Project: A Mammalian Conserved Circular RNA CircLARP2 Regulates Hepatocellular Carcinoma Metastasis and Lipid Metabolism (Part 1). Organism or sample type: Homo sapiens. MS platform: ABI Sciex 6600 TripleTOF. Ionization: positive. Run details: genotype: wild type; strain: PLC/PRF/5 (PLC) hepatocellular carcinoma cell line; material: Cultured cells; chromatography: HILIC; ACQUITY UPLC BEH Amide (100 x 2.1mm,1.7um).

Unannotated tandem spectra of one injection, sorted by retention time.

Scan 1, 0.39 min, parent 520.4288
473.414,100% 473.436,80% 89.059,40% 417.388,40% 133.079,20% 177.106,20%
281.034,20% 327.971,20% 377.338,20% 473.487,20%

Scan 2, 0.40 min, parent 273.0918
69.026,100%

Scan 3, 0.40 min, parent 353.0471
273.081,100% 273.107,71% 204.082,14% 335.316,14%

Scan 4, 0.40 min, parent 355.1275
261.019,100% 273.093,28% 153.006,12% 273.109,12% 109.029,9% 141.068,9%
181.051,9% 257.095,9% 274.104,9% 142.933,6%

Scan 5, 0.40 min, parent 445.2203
73.048,100% 341.022,100% 202.970,67% 220.980,67% 307.110,33% 445.225,33%

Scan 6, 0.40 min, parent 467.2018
355.080,100% 198.968,15% 242.958,15% 311.078,15%

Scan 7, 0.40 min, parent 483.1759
483.171,100% 89.059,50% 177.104,50%

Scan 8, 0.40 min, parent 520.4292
46.063,100% 520.429,80% 363.157,40% 363.187,40% 419.248,40% 307.086,20%
351.304,20% 417.342,20% 419.207,20% 473.399,20%

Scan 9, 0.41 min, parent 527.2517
158.906,100% 158.915,67% 131.064,33% 133.079,33% 327.208,33% 527.244,33%

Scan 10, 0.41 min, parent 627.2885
311.128,100% 627.282,100% 339.158,50%

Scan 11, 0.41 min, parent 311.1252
97.103,100% 142.945,50%

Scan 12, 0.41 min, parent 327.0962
98.980,100% 152.071,34% 153.067,34% 215.027,34% 233.026,34% 233.045,34%
251.048,34% 77.038,17% 89.059,17%

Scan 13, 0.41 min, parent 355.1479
261.026,100% 273.091,14% 274.099,11% 180.070,8% 197.059,8% 355.147,8%
107.070,6% 152.993,6% 153.067,6% 179.055,6%

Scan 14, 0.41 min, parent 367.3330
159.120,100% 59.989,50% 131.083,50% 135.112,50% 145.098,50% 161.132,50%
197.058,50%

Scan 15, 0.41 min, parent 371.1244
101.059,100% 111.042,67% 129.053,67% 57.067,33% 59.046,33% 71.082,33%
73.043,33% 83.045,33% 89.059,33% 267.004,33%

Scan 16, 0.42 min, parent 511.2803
497.287,100% 142.930,50% 142.945,50%

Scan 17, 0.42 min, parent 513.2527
513.254,100% 457.204,20%

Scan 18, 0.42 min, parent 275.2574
71.083,100%

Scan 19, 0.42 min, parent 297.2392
88.017,100% 116.052,50% 59.990,38% 148.024,38% 72.081,25% 76.950,13%
93.073,13% 214.093,13% 265.005,13% 281.057,13%

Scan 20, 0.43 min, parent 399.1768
273.095,100% 319.228,100%

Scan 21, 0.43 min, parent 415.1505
119.087,100% 415.152,60% 89.063,40% 73.048,20% 91.048,20% 201.086,20%
399.160,20%

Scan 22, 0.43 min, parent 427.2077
142.936,100% 410.114,100%

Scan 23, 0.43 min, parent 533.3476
59.058,100% 46.062,33% 432.246,33% 488.297,33%

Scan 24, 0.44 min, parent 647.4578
647.457,100% 441.291,1% 645.445,1%

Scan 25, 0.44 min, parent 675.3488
607.385,100% 663.459,83% 551.329,47% 495.271,11% 439.206,3% 663.405,3%
83.048,2% 107.054,2% 163.109,2% 439.188,2%

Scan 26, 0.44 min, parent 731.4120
731.418,100% 663.459,5% 607.392,3% 219.173,2% 569.310,2% 607.423,2%
663.426,2% 663.481,2% 205.113,1% 453.192,1%

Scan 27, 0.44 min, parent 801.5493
219.173,100%

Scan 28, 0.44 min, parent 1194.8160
1194.832,100% 953.549,2% 219.166,2% 841.422,1% 897.447,1% 219.187,1%
729.284,1% 731.388,1% 731.422,1% 841.385,1%

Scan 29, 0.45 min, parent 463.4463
463.451,100% 203.144,2% 407.386,1% 342.016,1% 219.164,1% 342.003,1%
342.034,1%

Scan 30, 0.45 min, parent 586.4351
530.382,100% 586.430,60% 474.304,56% 418.255,5% 495.243,2% 495.271,2%
551.527,2% 551.326,2% 551.504,2% 313.270,1%
